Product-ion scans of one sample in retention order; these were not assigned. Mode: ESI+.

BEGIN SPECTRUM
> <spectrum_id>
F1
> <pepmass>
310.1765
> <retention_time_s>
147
244.1662 [100.0%]
120.0812 [42.4%]
217.1343 [32.9%]
300.1692 [27.1%]
147.1160 [23.7%]
245.1599 [17.9%]
84.0831 [17.5%]
226.1599 [12.3%]
130.0895 [12.2%]
70.0656 [11.5%]
104.0530 [10.0%]
218.1405 [8.9%]
129.1033 [8.1%]
227.1414 [7.1%]
209.1239 [6.7%]
103.0587 [6.1%]
115.0873 [5.7%]
229.1048 [5.6%]
246.1674 [5.4%]
250.0730 [3.6%]
148.1114 [3.3%]
175.0501 [3.3%]
79.0515 [3.2%]
124.0745 [3.1%]
276.0551 [3.1%]
107.0500 [3.0%]
105.0547 [2.9%]
101.1104 [2.9%]
END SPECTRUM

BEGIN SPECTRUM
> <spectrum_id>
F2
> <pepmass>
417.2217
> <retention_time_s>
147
155.0826 [100.0%]
127.0874 [79.5%]
70.0678 [18.0%]
120.0813 [15.2%]
116.0715 [13.9%]
244.1633 [10.8%]
156.0862 [7.5%]
217.1356 [7.0%]
274.1561 [6.6%]
302.1551 [6.4%]
263.1375 [4.9%]
213.0882 [4.8%]
258.1403 [4.6%]
303.1548 [4.4%]
214.1129 [3.9%]
187.0730 [3.7%]
143.1107 [3.6%]
216.1510 [3.5%]
225.1356 [3.5%]
265.1508 [3.5%]
271.1001 [3.5%]
322.0518 [3.5%]
376.1116 [3.5%]
183.1532 [3.4%]
330.6879 [3.4%]
188.0557 [3.3%]
141.0972 [3.2%]
255.1484 [3.2%]
END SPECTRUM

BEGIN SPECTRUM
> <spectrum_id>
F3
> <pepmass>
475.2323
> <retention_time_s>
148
229.1555 [100.0%]
171.0755 [30.2%]
219.0817 [22.0%]
230.1594 [9.8%]
70.0707 [7.4%]
247.0696 [6.3%]
183.1534 [4.1%]
132.1068 [3.9%]
154.0480 [3.8%]
233.1338 [3.6%]
159.0666 [3.4%]
153.0661 [3.3%]
313.6879 [2.9%]
244.1713 [2.6%]
435.7383 [2.5%]
202.0915 [2.5%]
86.0983 [2.3%]
185.0906 [2.3%]
375.1998 [2.3%]
291.8098 [2.3%]
427.1459 [2.3%]
226.1217 [2.2%]
104.0537 [2.2%]
142.1135 [2.1%]
264.1349 [2.1%]
356.2707 [2.1%]
168.1785 [2.0%]
303.1659 [2.0%]
END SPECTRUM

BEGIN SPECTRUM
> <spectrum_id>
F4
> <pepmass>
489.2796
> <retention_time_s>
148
233.1304 [100.0%]
211.1429 [67.6%]
261.1235 [59.5%]
279.1348 [51.5%]
136.0781 [48.7%]
183.1493 [47.6%]
245.1254 [27.2%]
116.0731 [19.2%]
244.1332 [15.9%]
376.1924 [15.1%]
263.1395 [14.4%]
234.1347 [12.4%]
262.1213 [12.2%]
374.2064 [11.4%]
212.1489 [11.1%]
377.1924 [9.9%]
217.1340 [9.5%]
120.0846 [8.4%]
264.1386 [7.7%]
70.0664 [6.9%]
341.1818 [6.0%]
184.1613 [5.0%]
280.1402 [4.4%]
246.1406 [4.3%]
360.1673 [4.2%]
189.1219 [4.0%]
242.0941 [3.9%]
248.1276 [3.9%]
END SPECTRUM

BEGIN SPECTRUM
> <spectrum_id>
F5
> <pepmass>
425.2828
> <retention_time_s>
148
211.1456 [100.0%]
183.1497 [83.9%]
197.1281 [61.4%]
169.1351 [25.5%]
116.0731 [23.8%]
215.1409 [23.3%]
312.1970 [17.3%]
70.0689 [11.7%]
98.0658 [10.0%]
184.1646 [9.7%]
86.0983 [9.4%]
209.0877 [8.6%]
307.0142 [7.3%]
110.0716 [6.9%]
247.1183 [6.9%]
126.0581 [6.7%]
244.1614 [6.6%]
170.1382 [6.4%]
237.0822 [5.9%]
302.1568 [5.6%]
304.1544 [5.6%]
166.0526 [5.3%]
282.2210 [5.3%]
289.0127 [5.3%]
219.0752 [5.2%]
175.0988 [4.7%]
341.2139 [4.7%]
418.0863 [4.7%]
END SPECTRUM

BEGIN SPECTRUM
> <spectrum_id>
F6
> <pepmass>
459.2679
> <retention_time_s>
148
263.1396 [100.0%]
360.1953 [64.8%]
169.1342 [38.9%]
166.0855 [16.8%]
229.1527 [14.5%]
361.1934 [11.2%]
264.1392 [10.9%]
170.1473 [10.3%]
197.1319 [10.3%]
98.0589 [10.1%]
183.1494 [7.1%]
213.1216 [6.7%]
346.1570 [6.5%]
265.1534 [6.3%]
296.0827 [6.3%]
314.1736 [6.3%]
438.7104 [6.3%]
132.1068 [6.0%]
126.0677 [5.8%]
211.0832 [5.8%]
217.0891 [5.8%]
316.1198 [5.8%]
120.0930 [5.6%]
157.1008 [5.6%]
425.2642 [5.6%]
86.0983 [5.4%]
220.1142 [5.4%]
239.0689 [5.4%]
END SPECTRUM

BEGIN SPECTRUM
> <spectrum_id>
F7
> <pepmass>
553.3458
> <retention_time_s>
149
229.1554 [100.0%]
212.1036 [55.2%]
211.1452 [26.4%]
309.1444 [24.4%]
325.1885 [23.4%]
440.2502 [16.8%]
343.1992 [13.9%]
183.1495 [13.8%]
230.1560 [11.7%]
184.1125 [11.4%]
195.0763 [11.3%]
326.1795 [11.1%]
267.1337 [8.3%]
213.1080 [7.5%]
244.1305 [6.6%]
239.1401 [6.1%]
441.2472 [6.0%]
167.0839 [5.9%]
377.2210 [5.7%]
423.2204 [5.6%]
308.1640 [5.5%]
292.1304 [4.7%]
307.1785 [4.4%]
422.2394 [4.2%]
310.1547 [3.9%]
405.2094 [3.4%]
327.1799 [3.2%]
536.3074 [2.7%]
END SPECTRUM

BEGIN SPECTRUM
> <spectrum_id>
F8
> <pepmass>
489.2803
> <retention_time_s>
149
233.1305 [100.0%]
211.1449 [85.3%]
261.1232 [72.2%]
183.1496 [46.2%]
279.1338 [45.6%]
136.0761 [44.7%]
376.1903 [19.9%]
86.0972 [13.8%]
234.1323 [13.4%]
70.0665 [13.1%]
262.1247 [9.8%]
116.0713 [8.9%]
229.1497 [7.9%]
280.1389 [7.4%]
245.1342 [7.0%]
263.1366 [6.8%]
212.1458 [6.6%]
341.1778 [5.2%]
98.0639 [5.1%]
184.1488 [4.8%]
374.2204 [4.3%]
165.1338 [4.2%]
169.1392 [3.9%]
305.1596 [3.7%]
377.1910 [3.5%]
137.0861 [3.3%]
147.0494 [3.2%]
201.1226 [3.2%]
END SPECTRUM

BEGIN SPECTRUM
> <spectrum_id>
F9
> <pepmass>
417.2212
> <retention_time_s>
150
155.0821 [100.0%]
127.0896 [49.5%]
116.0733 [18.8%]
120.0819 [14.8%]
217.1340 [9.5%]
70.0662 [9.3%]
128.0910 [9.3%]
263.1412 [5.9%]
244.1617 [5.6%]
181.0972 [5.2%]
196.0796 [5.2%]
86.0982 [4.8%]
265.1300 [4.8%]
103.0586 [4.7%]
219.1788 [4.7%]
239.1080 [4.7%]
156.0815 [4.6%]
311.7488 [4.4%]
132.0829 [4.3%]
274.1531 [4.2%]
247.0179 [4.1%]
365.1436 [4.1%]
399.2027 [4.1%]
357.1370 [3.9%]
143.1223 [3.8%]
197.1108 [3.8%]
400.2095 [3.7%]
115.0891 [3.5%]
END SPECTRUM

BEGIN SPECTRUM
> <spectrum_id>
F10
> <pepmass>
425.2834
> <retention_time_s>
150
211.1434 [100.0%]
183.1490 [70.7%]
169.1359 [65.5%]
197.1296 [44.8%]
116.0737 [23.7%]
215.1433 [23.0%]
310.2199 [22.4%]
229.1411 [11.6%]
86.0982 [11.4%]
312.1929 [10.7%]
244.1674 [10.1%]
98.0594 [9.6%]
184.1464 [9.2%]
185.1684 [8.1%]
385.6547 [8.1%]
256.1672 [7.4%]
306.1360 [7.4%]
131.0466 [7.2%]
262.1287 [7.2%]
407.2663 [7.2%]
418.1301 [7.2%]
167.1549 [6.9%]
175.0921 [6.9%]
210.1651 [6.9%]
212.1433 [6.9%]
247.0880 [6.9%]
180.0865 [6.7%]
72.0834 [6.3%]
END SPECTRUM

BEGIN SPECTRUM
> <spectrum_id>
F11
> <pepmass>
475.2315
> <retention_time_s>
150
229.1551 [100.0%]
171.0817 [21.3%]
219.0826 [20.0%]
217.1358 [10.1%]
183.1539 [9.7%]
212.1028 [8.9%]
230.1610 [8.1%]
173.0737 [7.9%]
213.1030 [7.8%]
84.0875 [7.0%]
328.1771 [7.0%]
318.1626 [6.8%]
185.1250 [6.6%]
199.1001 [6.6%]
473.1510 [6.4%]
380.0921 [6.2%]
227.0915 [6.0%]
231.1621 [6.0%]
136.0700 [5.8%]
181.1058 [5.8%]
116.1377 [5.6%]
258.1604 [5.6%]
327.1327 [5.6%]
384.1166 [5.6%]
152.0685 [5.4%]
267.1033 [5.4%]
300.1764 [5.4%]
304.1096 [5.2%]
END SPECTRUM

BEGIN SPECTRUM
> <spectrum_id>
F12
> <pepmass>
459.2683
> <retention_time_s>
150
263.1403 [100.0%]
360.1943 [53.3%]
264.1433 [23.9%]
361.1943 [23.1%]
169.1364 [22.6%]
197.1313 [16.1%]
70.0678 [10.6%]
195.1047 [6.9%]
167.1191 [6.8%]
229.1566 [5.7%]
170.1397 [5.6%]
217.1389 [4.6%]
320.6802 [3.8%]
346.1172 [3.4%]
413.2308 [3.3%]
342.1561 [3.2%]
173.1073 [3.0%]
198.1378 [3.0%]
314.1845 [3.0%]
98.0608 [2.9%]
242.1434 [2.9%]
253.0652 [2.9%]
272.1608 [2.9%]
126.0517 [2.7%]
246.1467 [2.7%]
344.1552 [2.7%]
84.0758 [2.6%]
260.1613 [2.6%]
END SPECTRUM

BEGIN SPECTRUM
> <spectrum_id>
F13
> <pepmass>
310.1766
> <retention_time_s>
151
244.1675 [100.0%]
147.1141 [54.4%]
70.0667 [43.1%]
120.0825 [38.6%]
217.1328 [36.5%]
104.0565 [22.2%]
226.1548 [22.0%]
84.0816 [20.3%]
130.0881 [16.0%]
129.1033 [14.8%]
300.1685 [12.6%]
245.1653 [11.7%]
209.1292 [9.3%]
148.1085 [9.0%]
218.1443 [7.0%]
227.1350 [6.4%]
125.0717 [5.9%]
181.1015 [5.7%]
229.1104 [5.4%]
135.0903 [5.1%]
199.1316 [5.1%]
246.1670 [4.0%]
153.0998 [3.7%]
301.1693 [3.6%]
121.0867 [3.5%]
91.0524 [3.4%]
230.1069 [3.3%]
158.0767 [3.2%]
END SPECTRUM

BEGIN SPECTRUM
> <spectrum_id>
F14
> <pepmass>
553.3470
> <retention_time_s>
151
229.1555 [100.0%]
212.1049 [51.6%]
325.1865 [22.6%]
440.2466 [22.2%]
309.1478 [17.6%]
211.1450 [16.4%]
343.1984 [15.2%]
230.1587 [10.9%]
183.1489 [10.7%]
267.1349 [10.4%]
184.1085 [9.3%]
326.1783 [9.2%]
308.1602 [9.1%]
195.0764 [7.5%]
167.0826 [7.5%]
239.1400 [6.5%]
307.1784 [6.3%]
213.1085 [5.6%]
244.1363 [5.1%]
423.2186 [5.1%]
310.1473 [4.2%]
86.0969 [3.8%]
441.2525 [3.8%]
70.0668 [3.2%]
536.3123 [3.0%]
264.1350 [2.7%]
125.0721 [2.2%]
405.2176 [2.1%]
END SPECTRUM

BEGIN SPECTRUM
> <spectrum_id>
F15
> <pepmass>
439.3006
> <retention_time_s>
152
326.2075 [100.0%]
229.1555 [82.8%]
183.1508 [49.5%]
211.1450 [35.7%]
98.0608 [16.6%]
327.2104 [12.3%]
86.0978 [9.5%]
116.0735 [8.2%]
184.1523 [6.4%]
230.1566 [6.3%]
324.2219 [5.7%]
195.1126 [5.5%]
70.0657 [5.3%]
167.1564 [5.0%]
212.1452 [3.5%]
120.0858 [3.1%]
308.2033 [3.0%]
342.1441 [2.6%]
213.1305 [2.4%]
182.9917 [2.3%]
132.0993 [2.1%]
END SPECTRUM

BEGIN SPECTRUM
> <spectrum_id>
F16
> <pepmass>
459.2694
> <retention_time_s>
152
263.1402 [100.0%]
360.1909 [56.0%]
169.1333 [22.5%]
361.1929 [11.7%]
197.1294 [11.3%]
264.1426 [7.9%]
98.0622 [6.0%]
70.0683 [5.5%]
195.1126 [4.8%]
170.1383 [3.8%]
229.1471 [2.7%]
245.1317 [2.5%]
362.2013 [2.4%]
167.1132 [2.3%]
315.1341 [2.3%]
364.2183 [2.2%]
306.1206 [2.1%]
END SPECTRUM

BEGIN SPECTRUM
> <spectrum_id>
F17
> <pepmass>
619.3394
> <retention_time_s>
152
244.1646 [100.0%]
147.1106 [30.7%]
619.3305 [28.7%]
229.0969 [18.1%]
226.1526 [16.5%]
217.1351 [16.3%]
376.1730 [12.4%]
391.2315 [11.6%]
181.0980 [11.4%]
358.1687 [11.4%]
201.1222 [11.2%]
488.2959 [11.2%]
211.1415 [10.8%]
245.1662 [10.8%]
120.0858 [10.2%]
104.0543 [10.0%]
390.1865 [9.6%]
250.0927 [9.1%]
132.0837 [7.9%]
553.3337 [7.9%]
254.1511 [7.7%]
377.1675 [7.7%]
392.2249 [7.3%]
219.1409 [7.1%]
383.2050 [7.1%]
126.0532 [6.9%]
155.0858 [6.9%]
187.1162 [6.9%]
END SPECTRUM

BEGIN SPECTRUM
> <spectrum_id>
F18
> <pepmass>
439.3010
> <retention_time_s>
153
229.1562 [100.0%]
326.2083 [85.2%]
183.1494 [41.2%]
211.1448 [28.4%]
327.2110 [15.0%]
70.0676 [12.5%]
230.1589 [11.7%]
98.0615 [9.8%]
86.0988 [9.7%]
212.1458 [5.0%]
184.1539 [4.6%]
195.1074 [4.3%]
126.0555 [4.1%]
213.1245 [2.8%]
116.0720 [2.8%]
328.2138 [2.8%]
167.1199 [2.5%]
END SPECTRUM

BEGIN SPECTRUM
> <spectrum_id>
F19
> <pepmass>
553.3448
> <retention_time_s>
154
229.1559 [100.0%]
211.1452 [43.9%]
212.1087 [34.8%]
325.1858 [33.0%]
309.1463 [28.4%]
230.1606 [25.3%]
440.2500 [18.0%]
343.2057 [17.3%]
244.1353 [13.5%]
183.1500 [11.7%]
184.1109 [11.7%]
167.0828 [11.3%]
247.1233 [10.6%]
326.2052 [10.6%]
245.1284 [10.4%]
401.8309 [9.8%]
153.1001 [9.3%]
201.1263 [8.9%]
213.0927 [8.9%]
439.1819 [8.6%]
283.1376 [8.4%]
154.0875 [8.2%]
344.1903 [8.2%]
310.1602 [8.0%]
195.0789 [7.8%]
394.1885 [7.3%]
142.1363 [6.6%]
315.1685 [6.6%]
END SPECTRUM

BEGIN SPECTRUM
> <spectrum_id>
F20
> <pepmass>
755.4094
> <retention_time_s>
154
229.1560 [100.0%]
212.1039 [66.2%]
440.2491 [65.9%]
441.2496 [15.3%]
226.1203 [15.2%]
316.1500 [14.6%]
230.1586 [11.9%]
482.2227 [11.7%]
213.1029 [11.6%]
203.0694 [11.0%]
355.1571 [11.0%]
527.2427 [10.2%]
343.1960 [9.2%]
472.2453 [8.2%]
326.1734 [8.2%]
423.2343 [8.2%]
413.2033 [7.9%]
167.0823 [7.3%]
184.1085 [7.1%]
195.0770 [6.4%]
86.0928 [5.6%]
309.1465 [5.6%]
510.2262 [5.2%]
529.2528 [5.2%]
292.1340 [5.0%]
377.2144 [4.6%]
738.3585 [4.4%]
264.1271 [4.3%]
END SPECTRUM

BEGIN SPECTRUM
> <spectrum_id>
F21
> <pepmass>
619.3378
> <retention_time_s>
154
244.1654 [100.0%]
217.1333 [61.1%]
391.2285 [44.7%]
229.1571 [31.7%]
488.2860 [28.3%]
183.1532 [27.3%]
376.1738 [27.0%]
259.0776 [21.8%]
201.1163 [21.5%]
147.1123 [20.5%]
213.0997 [18.1%]
240.1739 [16.0%]
116.0760 [15.7%]
226.1505 [15.4%]
120.0790 [14.7%]
181.1241 [14.0%]
312.0981 [14.0%]
565.2732 [13.3%]
437.1897 [13.0%]
454.1571 [13.0%]
392.2294 [12.6%]
121.0869 [12.3%]
185.1165 [12.3%]
243.1266 [12.3%]
343.1232 [12.3%]
113.1080 [11.9%]
230.1072 [11.9%]
245.1564 [11.9%]
END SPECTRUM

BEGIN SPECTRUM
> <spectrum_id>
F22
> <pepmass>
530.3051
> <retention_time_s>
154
229.1564 [100.0%]
383.2275 [18.4%]
286.1804 [16.9%]
155.0816 [14.8%]
230.1555 [13.5%]
217.1364 [13.3%]
302.1567 [13.1%]
231.1623 [11.6%]
70.0651 [8.9%]
204.0856 [8.9%]
245.1383 [8.6%]
402.1376 [8.2%]
397.1808 [7.6%]
269.1620 [7.2%]
128.0939 [7.0%]
297.1190 [6.8%]
393.2162 [6.8%]
188.0069 [6.7%]
389.1301 [6.5%]
137.0757 [6.3%]
174.1321 [6.3%]
230.0685 [6.3%]
243.1206 [6.3%]
327.1736 [6.3%]
140.1448 [6.1%]
233.0948 [6.1%]
253.1262 [6.1%]
530.3093 [6.1%]
END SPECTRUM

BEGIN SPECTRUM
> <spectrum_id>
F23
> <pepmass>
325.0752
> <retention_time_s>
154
190.0313 [100.0%]
172.0421 [61.3%]
191.0341 [19.5%]
180.0457 [18.8%]
206.0297 [12.7%]
146.0274 [11.8%]
70.9946 [10.3%]
95.0734 [9.4%]
120.0487 [9.4%]
174.0464 [8.9%]
229.1510 [8.4%]
124.0860 [7.9%]
176.0466 [7.7%]
274.1732 [7.7%]
137.0085 [7.5%]
147.0335 [7.2%]
148.0167 [7.2%]
88.0430 [7.0%]
110.0750 [7.0%]
173.0488 [7.0%]
245.1084 [7.0%]
319.1414 [7.0%]
192.0398 [6.7%]
226.0834 [6.7%]
86.0983 [6.2%]
127.0500 [6.0%]
144.0424 [6.0%]
154.0717 [6.0%]
END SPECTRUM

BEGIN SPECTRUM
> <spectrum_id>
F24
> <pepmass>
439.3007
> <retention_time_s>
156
229.1568 [100.0%]
326.2084 [95.4%]
183.1503 [68.2%]
211.1461 [68.0%]
230.1565 [19.4%]
86.0986 [15.4%]
327.2101 [11.9%]
98.0622 [10.2%]
212.1496 [8.1%]
184.1551 [7.4%]
70.0681 [7.3%]
116.0716 [5.5%]
126.0560 [5.3%]
324.2308 [4.2%]
195.1154 [4.0%]
215.1313 [3.0%]
231.1564 [2.6%]
255.1660 [2.2%]
END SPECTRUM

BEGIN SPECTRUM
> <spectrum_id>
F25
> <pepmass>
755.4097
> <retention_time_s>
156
229.1562 [100.0%]
212.1047 [97.0%]
440.2511 [82.4%]
184.1074 [17.0%]
316.1515 [15.7%]
441.2525 [14.6%]
230.1595 [10.5%]
527.2465 [9.6%]
213.1068 [9.4%]
86.0978 [8.3%]
413.2007 [8.1%]
167.0838 [7.2%]
343.1985 [7.0%]
309.1521 [6.9%]
354.1668 [5.5%]
423.2208 [5.2%]
203.0654 [5.1%]
397.1329 [4.7%]
326.1749 [4.0%]
482.2257 [3.8%]
442.2603 [3.4%]
183.1480 [3.4%]
510.2184 [3.3%]
70.0671 [3.2%]
264.1337 [3.1%]
195.0793 [3.1%]
300.1196 [3.1%]
553.3278 [3.1%]
END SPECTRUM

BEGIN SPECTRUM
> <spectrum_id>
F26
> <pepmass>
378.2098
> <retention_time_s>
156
229.1555 [100.0%]
167.0833 [99.3%]
157.0627 [41.3%]
203.0686 [34.0%]
212.1031 [32.0%]
125.0735 [31.3%]
86.1000 [30.0%]
309.1482 [28.9%]
184.1085 [24.3%]
195.0743 [20.5%]
201.1241 [19.4%]
230.1544 [19.0%]
70.0727 [17.4%]
308.1702 [16.6%]
239.1400 [15.9%]
316.1433 [15.2%]
87.0593 [13.2%]
175.0710 [13.2%]
270.1476 [12.8%]
300.1185 [12.6%]
158.0658 [12.1%]
166.0970 [11.9%]
183.1451 [11.9%]
240.1176 [10.8%]
235.1100 [10.4%]
211.1426 [9.9%]
152.0848 [9.5%]
264.1386 [9.5%]
END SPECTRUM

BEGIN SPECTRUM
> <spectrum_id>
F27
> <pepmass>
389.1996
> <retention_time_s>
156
345.6680 [100.0%]
349.1496 [46.5%]
348.1591 [23.8%]
272.1397 [23.4%]
149.0269 [22.7%]
300.1457 [22.0%]
246.0880 [20.9%]
271.1387 [20.9%]
302.1354 [17.4%]
201.1000 [17.0%]
235.0789 [17.0%]
202.0878 [16.7%]
264.1356 [16.7%]
333.1623 [16.3%]
157.0692 [16.0%]
206.0984 [15.6%]
251.1211 [15.2%]
319.1852 [14.5%]
150.0948 [14.2%]
376.1768 [14.2%]
273.1301 [13.8%]
260.1388 [13.5%]
199.0908 [13.1%]
215.9267 [13.1%]
241.1040 [13.1%]
86.1012 [12.4%]
127.0935 [12.4%]
189.0789 [12.4%]
END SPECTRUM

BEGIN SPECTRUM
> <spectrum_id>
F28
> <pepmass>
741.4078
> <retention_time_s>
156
230.1145 [100.0%]
512.2843 [61.7%]
741.3984 [48.6%]
484.2900 [44.8%]
365.2202 [42.7%]
337.2281 [27.9%]
217.1329 [24.5%]
183.1505 [23.4%]
440.2497 [21.9%]
366.2232 [17.1%]
252.1387 [16.9%]
155.0875 [14.1%]
485.2993 [13.0%]
302.1488 [12.7%]
70.0635 [12.0%]
245.1313 [11.4%]
338.2240 [10.8%]
285.1881 [10.2%]
399.1986 [10.0%]
513.2952 [9.3%]
240.1672 [9.2%]
231.1163 [8.9%]
423.2172 [8.9%]
284.1485 [8.3%]
497.2673 [8.3%]
594.3303 [8.1%]
253.1371 [7.6%]
244.1288 [7.3%]
END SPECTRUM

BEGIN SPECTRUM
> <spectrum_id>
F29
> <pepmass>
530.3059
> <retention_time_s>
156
229.1564 [100.0%]
155.0820 [16.1%]
383.2234 [14.5%]
230.1591 [14.0%]
70.0655 [9.9%]
397.1650 [9.7%]
399.2021 [8.6%]
217.1329 [8.1%]
530.3031 [6.4%]
246.1238 [6.1%]
288.0445 [6.1%]
302.1562 [6.1%]
210.0940 [5.9%]
160.0791 [5.7%]
165.0525 [5.7%]
284.1402 [5.6%]
339.2396 [5.6%]
127.0939 [5.4%]
174.1242 [5.4%]
422.1787 [5.3%]
120.0825 [5.1%]
404.9429 [5.1%]
181.1236 [4.9%]
252.1341 [4.9%]
156.0962 [4.6%]
201.1285 [4.5%]
245.1408 [4.5%]
373.1295 [4.5%]
END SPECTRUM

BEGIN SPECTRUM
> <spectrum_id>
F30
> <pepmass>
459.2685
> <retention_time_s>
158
263.1402 [100.0%]
360.1914 [82.4%]
169.1350 [24.1%]
264.1426 [21.1%]
70.0670 [15.7%]
197.1301 [14.6%]
361.1927 [14.5%]
98.0590 [10.9%]
195.1119 [5.6%]
126.0551 [5.5%]
120.0820 [4.6%]
166.0869 [4.5%]
72.0826 [4.3%]
364.2325 [3.6%]
362.2009 [3.4%]
251.1277 [3.0%]
327.8314 [2.7%]
227.1295 [2.6%]
198.1316 [2.5%]
170.1333 [2.4%]
213.1240 [2.4%]
343.1833 [2.3%]
217.1269 [2.2%]
348.1753 [2.1%]
167.1197 [2.0%]
END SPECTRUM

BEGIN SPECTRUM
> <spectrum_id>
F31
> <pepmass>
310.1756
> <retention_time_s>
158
244.1648 [100.0%]
226.1548 [21.8%]
227.1462 [21.2%]
120.0817 [19.0%]
130.0854 [14.9%]
209.1292 [13.5%]
218.1314 [13.0%]
217.1337 [11.8%]
300.1842 [11.8%]
147.1137 [10.5%]
180.0184 [10.5%]
250.1337 [10.5%]
244.0918 [9.6%]
71.0806 [8.8%]
129.0987 [8.8%]
229.0837 [8.8%]
253.1468 [8.8%]
301.1828 [8.5%]
70.0654 [8.3%]
100.0720 [8.3%]
121.0826 [8.0%]
156.0879 [7.7%]
245.1072 [7.7%]
149.1200 [7.4%]
230.9300 [7.4%]
223.1128 [7.2%]
85.0842 [6.9%]
242.2034 [6.9%]
END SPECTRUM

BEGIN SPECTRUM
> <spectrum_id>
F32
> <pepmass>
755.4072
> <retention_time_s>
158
229.1555 [100.0%]
212.1055 [69.5%]
440.2527 [47.9%]
441.2565 [15.6%]
167.0798 [14.7%]
309.1470 [11.7%]
316.1457 [11.0%]
413.1913 [9.5%]
230.1667 [8.6%]
553.3250 [8.0%]
195.0845 [7.8%]
288.1481 [7.5%]
716.1376 [6.9%]
454.2256 [6.7%]
422.7576 [6.4%]
510.2182 [6.4%]
343.1855 [5.9%]
425.2251 [5.8%]
201.1246 [5.6%]
227.1006 [5.6%]
86.0950 [5.5%]
342.1096 [5.5%]
354.1673 [5.5%]
213.1028 [5.2%]
491.2348 [5.2%]
499.1637 [5.0%]
665.3373 [5.0%]
285.1629 [4.9%]
END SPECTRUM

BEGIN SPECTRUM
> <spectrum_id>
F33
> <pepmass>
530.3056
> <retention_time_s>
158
229.1561 [100.0%]
155.0826 [55.6%]
383.2264 [32.0%]
286.1782 [23.5%]
127.0876 [18.8%]
217.1346 [15.1%]
245.1276 [13.0%]
230.1558 [11.7%]
215.0883 [9.0%]
399.2035 [8.3%]
393.2207 [8.1%]
385.2425 [7.7%]
396.2798 [7.5%]
221.1464 [7.0%]
312.1824 [7.0%]
337.2227 [7.0%]
308.1137 [6.8%]
324.1602 [6.8%]
173.0070 [6.4%]
293.0635 [6.4%]
365.2296 [6.4%]
376.2352 [6.4%]
120.0963 [6.2%]
128.0905 [6.2%]
156.0640 [6.0%]
271.1483 [5.8%]
294.1448 [5.8%]
472.1681 [5.8%]
END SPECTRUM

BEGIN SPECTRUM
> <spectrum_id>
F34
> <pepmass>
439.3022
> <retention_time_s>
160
211.1457 [100.0%]
183.1509 [87.2%]
229.1562 [16.5%]
326.2083 [15.3%]
212.1478 [13.7%]
86.0985 [11.4%]
70.0672 [10.3%]
116.0728 [7.8%]
184.1535 [7.6%]
324.2289 [5.4%]
98.0616 [4.0%]
327.2098 [2.6%]
230.1573 [2.0%]
END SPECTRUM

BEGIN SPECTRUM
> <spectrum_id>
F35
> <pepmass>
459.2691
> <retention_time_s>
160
263.1410 [100.0%]
360.1940 [58.6%]
169.1362 [19.3%]
70.0679 [13.0%]
197.1282 [11.1%]
98.0607 [10.8%]
364.2224 [8.4%]
126.0542 [7.3%]
251.1329 [7.3%]
264.1415 [6.0%]
361.1913 [5.4%]
166.0839 [4.4%]
170.1328 [4.4%]
213.1212 [4.1%]
348.1855 [3.9%]
198.1322 [3.7%]
376.1505 [3.4%]
373.2141 [3.0%]
END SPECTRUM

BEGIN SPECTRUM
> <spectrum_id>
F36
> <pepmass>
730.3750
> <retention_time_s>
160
244.1660 [100.0%]
217.1330 [31.1%]
340.1332 [20.0%]
226.1557 [17.9%]
245.1643 [15.7%]
488.2827 [10.5%]
147.1133 [8.9%]
459.2013 [6.6%]
487.2043 [6.2%]
215.0883 [5.9%]
70.0661 [5.7%]
391.2373 [4.4%]
489.2924 [4.2%]
257.0921 [3.4%]
227.1587 [3.4%]
341.1389 [3.2%]
129.0994 [3.0%]
246.1438 [2.7%]
167.0837 [2.6%]
312.1477 [2.6%]
439.2886 [2.2%]
490.2995 [2.2%]
324.1135 [2.1%]
314.1693 [2.0%]
END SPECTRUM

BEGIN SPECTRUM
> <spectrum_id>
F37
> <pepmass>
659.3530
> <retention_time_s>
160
344.1808 [100.0%]
169.0979 [41.7%]
227.1041 [31.8%]
345.1826 [24.9%]
491.2485 [20.0%]
229.1204 [18.4%]
298.1477 [16.7%]
228.1059 [15.0%]
245.1275 [13.7%]
217.1276 [12.7%]
199.1115 [11.4%]
326.1721 [11.0%]
141.1093 [9.8%]
316.1669 [7.7%]
120.0810 [7.4%]
247.1295 [6.9%]
461.2556 [5.9%]
318.1689 [5.8%]
251.0210 [5.1%]
542.2496 [5.1%]
200.1165 [4.8%]
183.1501 [4.6%]
492.2589 [4.5%]
338.6984 [4.4%]
355.2001 [4.2%]
286.1641 [4.1%]
396.2153 [4.1%]
414.2030 [4.1%]
END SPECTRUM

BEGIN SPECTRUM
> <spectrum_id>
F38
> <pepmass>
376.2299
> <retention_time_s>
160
229.1536 [100.0%]
120.0815 [66.8%]
185.0903 [21.1%]
233.0945 [12.3%]
244.1646 [10.8%]
245.1236 [10.8%]
230.1486 [9.9%]
144.0498 [9.0%]
98.0671 [8.3%]
166.0914 [8.1%]
183.1443 [7.9%]
253.1597 [7.9%]
94.0692 [7.7%]
129.0983 [7.7%]
209.1150 [7.5%]
218.0101 [7.5%]
91.0585 [7.0%]
312.1089 [7.0%]
116.0689 [6.8%]
215.0800 [6.2%]
167.0817 [5.9%]
217.1301 [5.9%]
307.0398 [5.9%]
180.9942 [5.7%]
207.0646 [5.7%]
319.6992 [5.5%]
332.1262 [5.5%]
186.9942 [5.3%]
END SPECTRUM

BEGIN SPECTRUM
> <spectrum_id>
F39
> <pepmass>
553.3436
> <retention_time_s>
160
326.2079 [100.0%]
229.1557 [65.3%]
327.2115 [15.0%]
439.1842 [14.5%]
183.1464 [12.9%]
200.1345 [11.3%]
230.1581 [11.3%]
247.1181 [11.3%]
213.1254 [9.5%]
86.0982 [9.0%]
98.0608 [8.8%]
70.0697 [8.1%]
211.1475 [7.2%]
212.1082 [7.2%]
201.1221 [7.0%]
141.1121 [6.9%]
439.2973 [6.8%]
408.0769 [5.6%]
262.1183 [5.3%]
303.1432 [5.3%]
264.1285 [5.1%]
297.7296 [5.1%]
377.1277 [5.1%]
246.1370 [5.0%]
423.2248 [4.8%]
285.1406 [4.7%]
342.1240 [4.7%]
421.1461 [4.7%]
END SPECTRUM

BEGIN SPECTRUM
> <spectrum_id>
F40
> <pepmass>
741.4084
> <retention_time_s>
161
230.1162 [100.0%]
512.2839 [68.8%]
741.3976 [47.4%]
365.2206 [34.9%]
484.2892 [31.4%]
245.1259 [26.3%]
183.1487 [26.0%]
513.2863 [24.6%]
337.2208 [24.4%]
466.2851 [21.2%]
155.0828 [17.2%]
302.1503 [15.8%]
595.3345 [15.8%]
231.1216 [13.5%]
338.2196 [13.5%]
240.1736 [12.6%]
252.1394 [12.6%]
594.3273 [12.6%]
371.2096 [11.6%]
120.0846 [11.4%]
217.1436 [11.2%]
440.2536 [11.2%]
724.3715 [10.9%]
396.1012 [10.2%]
399.1948 [10.2%]
229.1469 [10.0%]
497.2703 [10.0%]
343.2028 [9.8%]
END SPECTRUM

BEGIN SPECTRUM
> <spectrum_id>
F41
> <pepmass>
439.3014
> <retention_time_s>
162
211.1452 [100.0%]
183.1505 [90.0%]
229.1549 [20.4%]
326.2083 [17.0%]
86.0981 [15.0%]
212.1485 [12.8%]
70.0680 [9.8%]
116.0726 [8.5%]
184.1526 [8.3%]
324.2275 [6.5%]
327.2122 [3.7%]
255.1749 [2.6%]
230.1618 [2.3%]
END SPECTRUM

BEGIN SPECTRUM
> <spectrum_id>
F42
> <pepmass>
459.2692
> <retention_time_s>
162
263.1404 [100.0%]
360.1907 [60.0%]
169.1355 [30.8%]
197.1284 [22.6%]
361.1921 [19.8%]
264.1416 [15.5%]
70.0677 [10.2%]
98.0624 [7.0%]
126.0551 [7.0%]
195.1150 [7.0%]
170.1419 [6.8%]
258.1504 [4.8%]
362.1929 [4.6%]
167.1138 [4.5%]
364.2205 [4.0%]
217.1266 [3.7%]
198.1213 [3.6%]
166.0854 [3.3%]
202.0872 [3.1%]
121.0798 [3.0%]
213.1294 [3.0%]
372.1440 [2.7%]
216.0759 [2.6%]
302.1123 [2.6%]
319.1414 [2.6%]
438.1230 [2.6%]
206.0937 [2.5%]
291.1567 [2.5%]
END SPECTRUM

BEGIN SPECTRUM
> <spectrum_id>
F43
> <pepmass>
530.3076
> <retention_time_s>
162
229.1560 [100.0%]
155.0814 [31.2%]
383.2276 [26.3%]
286.1804 [25.3%]
217.1356 [15.5%]
127.0869 [13.5%]
230.1566 [13.2%]
302.1493 [10.1%]
245.1263 [10.0%]
278.0474 [8.9%]
337.2237 [7.3%]
70.0686 [6.6%]
120.0844 [6.0%]
417.2055 [5.6%]
384.2335 [5.0%]
183.1503 [4.8%]
284.1431 [4.2%]
365.2115 [4.2%]
86.0983 [3.8%]
240.1719 [3.8%]
303.1577 [3.5%]
484.2697 [3.3%]
287.1810 [3.2%]
393.2113 [3.2%]
256.1428 [3.1%]
270.1452 [3.0%]
364.8637 [2.9%]
104.0510 [2.7%]
END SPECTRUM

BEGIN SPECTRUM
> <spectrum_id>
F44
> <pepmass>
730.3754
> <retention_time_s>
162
244.1654 [100.0%]
217.1360 [28.5%]
245.1628 [14.8%]
488.2873 [14.8%]
226.1585 [14.0%]
340.1323 [8.1%]
227.1549 [7.4%]
391.2403 [7.2%]
341.1374 [5.3%]
167.0782 [4.9%]
147.1108 [4.7%]
70.0686 [4.2%]
246.1737 [3.8%]
489.2894 [3.8%]
130.0867 [3.4%]
169.0640 [3.3%]
301.0939 [3.1%]
487.1950 [3.1%]
401.1922 [2.9%]
490.2740 [2.8%]
459.2078 [2.8%]
108.0613 [2.6%]
630.7616 [2.6%]
129.1027 [2.5%]
120.0790 [2.4%]
643.2936 [2.4%]
98.0609 [2.3%]
215.0882 [2.3%]
END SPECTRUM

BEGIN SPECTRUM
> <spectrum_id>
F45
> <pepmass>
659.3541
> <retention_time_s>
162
344.1823 [100.0%]
227.1043 [36.3%]
169.0964 [33.0%]
345.1844 [20.7%]
141.1027 [17.2%]
199.1087 [12.8%]
491.2506 [12.6%]
245.1234 [11.0%]
316.1606 [9.9%]
229.1215 [9.1%]
217.1318 [7.3%]
298.1548 [7.1%]
247.1309 [6.6%]
120.0814 [6.0%]
374.1727 [4.5%]
588.3020 [4.5%]
170.1032 [4.4%]
228.1072 [4.3%]
270.1599 [4.0%]
326.1710 [3.8%]
183.1144 [3.1%]
392.1776 [3.1%]
230.1254 [3.0%]
414.2214 [2.8%]
70.0686 [2.7%]
266.1587 [2.6%]
471.2316 [2.5%]
492.2477 [2.5%]
END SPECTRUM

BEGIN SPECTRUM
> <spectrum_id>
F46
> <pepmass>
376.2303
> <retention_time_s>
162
229.1529 [100.0%]
120.0809 [41.4%]
70.0686 [18.0%]
230.1575 [12.2%]
244.1699 [10.1%]
231.7829 [9.7%]
245.1321 [9.5%]
165.0602 [8.6%]
217.1320 [8.3%]
242.1237 [8.1%]
116.0691 [7.9%]
215.1120 [7.9%]
356.1382 [7.9%]
372.1685 [7.4%]
239.0885 [7.0%]
300.0707 [6.5%]
121.1009 [6.3%]
317.1291 [6.3%]
195.1259 [6.1%]
203.0761 [6.1%]
343.1828 [6.1%]
352.1079 [6.1%]
110.0715 [5.9%]
132.0994 [5.9%]
267.0954 [5.9%]
169.1303 [5.6%]
175.0753 [5.6%]
253.0957 [5.6%]
END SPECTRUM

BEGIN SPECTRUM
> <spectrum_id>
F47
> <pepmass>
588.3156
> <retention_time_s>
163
344.1817 [100.0%]
227.1049 [55.7%]
199.1084 [51.2%]
217.1320 [29.4%]
229.1205 [29.2%]
245.1322 [28.2%]
120.0790 [19.7%]
228.1032 [18.0%]
345.1906 [14.9%]
491.2399 [13.0%]
247.1421 [12.6%]
215.1429 [11.4%]
360.2034 [11.1%]
346.1820 [10.9%]
70.0661 [10.7%]
361.0628 [10.4%]
179.0787 [10.0%]
229.2281 [10.0%]
374.1633 [9.7%]
183.1267 [9.5%]
340.2019 [9.2%]
218.1210 [8.8%]
569.2657 [8.8%]
211.1109 [8.3%]
471.2123 [8.3%]
329.0901 [7.6%]
399.2030 [7.3%]
181.1059 [7.1%]
END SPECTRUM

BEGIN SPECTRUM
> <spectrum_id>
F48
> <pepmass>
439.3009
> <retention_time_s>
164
211.1449 [100.0%]
183.1498 [91.6%]
229.1546 [33.2%]
326.2081 [21.3%]
86.0989 [16.9%]
212.1483 [14.2%]
116.0716 [13.8%]
70.0668 [8.4%]
184.1537 [8.1%]
324.2311 [6.7%]
98.0625 [6.3%]
230.1535 [4.7%]
167.1471 [3.1%]
155.1615 [2.4%]
256.1776 [2.3%]
END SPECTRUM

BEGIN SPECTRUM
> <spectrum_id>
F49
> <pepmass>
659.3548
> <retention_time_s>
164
344.1832 [100.0%]
227.1044 [37.0%]
169.0973 [33.1%]
199.1095 [25.3%]
345.1856 [17.5%]
229.1190 [16.1%]
491.2499 [13.2%]
141.1034 [11.9%]
316.1665 [9.1%]
247.1310 [8.6%]
245.1263 [7.9%]
120.0822 [6.8%]
217.1324 [5.7%]
326.1740 [5.2%]
492.2583 [4.6%]
374.1747 [4.5%]
413.2159 [4.4%]
298.1555 [4.3%]
183.1133 [4.2%]
228.1071 [3.6%]
270.1592 [3.1%]
170.1028 [3.0%]
70.0662 [2.9%]
346.1822 [2.4%]
542.2641 [2.3%]
246.1307 [2.2%]
248.1318 [2.2%]
317.1664 [2.2%]
END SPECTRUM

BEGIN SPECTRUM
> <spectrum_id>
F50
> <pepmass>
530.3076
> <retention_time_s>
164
229.1558 [100.0%]
155.0835 [33.1%]
217.1338 [29.8%]
127.0873 [27.0%]
383.2238 [24.7%]
230.1617 [18.3%]
245.1302 [13.7%]
120.0839 [13.3%]
286.1826 [11.7%]
302.1498 [11.7%]
284.1456 [6.3%]
231.1578 [4.7%]
365.2208 [4.7%]
399.2095 [4.6%]
156.0846 [4.4%]
502.2439 [4.3%]
252.1293 [4.2%]
337.2142 [4.2%]
364.1253 [4.1%]
417.2148 [4.1%]
183.1493 [4.1%]
227.1131 [4.0%]
270.1458 [3.6%]
384.2329 [3.6%]
201.1272 [3.4%]
456.7417 [3.4%]
218.1354 [3.4%]
211.1425 [3.3%]
END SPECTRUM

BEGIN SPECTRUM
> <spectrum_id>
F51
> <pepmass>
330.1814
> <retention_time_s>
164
217.1337 [100.0%]
169.0965 [87.8%]
152.0917 [73.2%]
141.1015 [69.5%]
298.1623 [60.4%]
120.0794 [46.8%]
72.0835 [41.0%]
199.1156 [41.0%]
227.1031 [35.9%]
270.1624 [35.9%]
70.0692 [32.5%]
102.0582 [24.4%]
245.1257 [23.4%]
170.1016 [19.3%]
299.1615 [17.3%]
183.1141 [16.3%]
266.1477 [13.2%]
259.1550 [12.5%]
118.0909 [12.2%]
142.1135 [12.2%]
193.0923 [11.9%]
128.0722 [11.2%]
197.0986 [11.2%]
263.2136 [11.2%]
164.0872 [10.5%]
137.0757 [10.2%]
149.0187 [10.2%]
174.0396 [10.2%]
END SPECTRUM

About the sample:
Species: Pseudomonas aeruginosa
Acquired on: microTOF LC
Study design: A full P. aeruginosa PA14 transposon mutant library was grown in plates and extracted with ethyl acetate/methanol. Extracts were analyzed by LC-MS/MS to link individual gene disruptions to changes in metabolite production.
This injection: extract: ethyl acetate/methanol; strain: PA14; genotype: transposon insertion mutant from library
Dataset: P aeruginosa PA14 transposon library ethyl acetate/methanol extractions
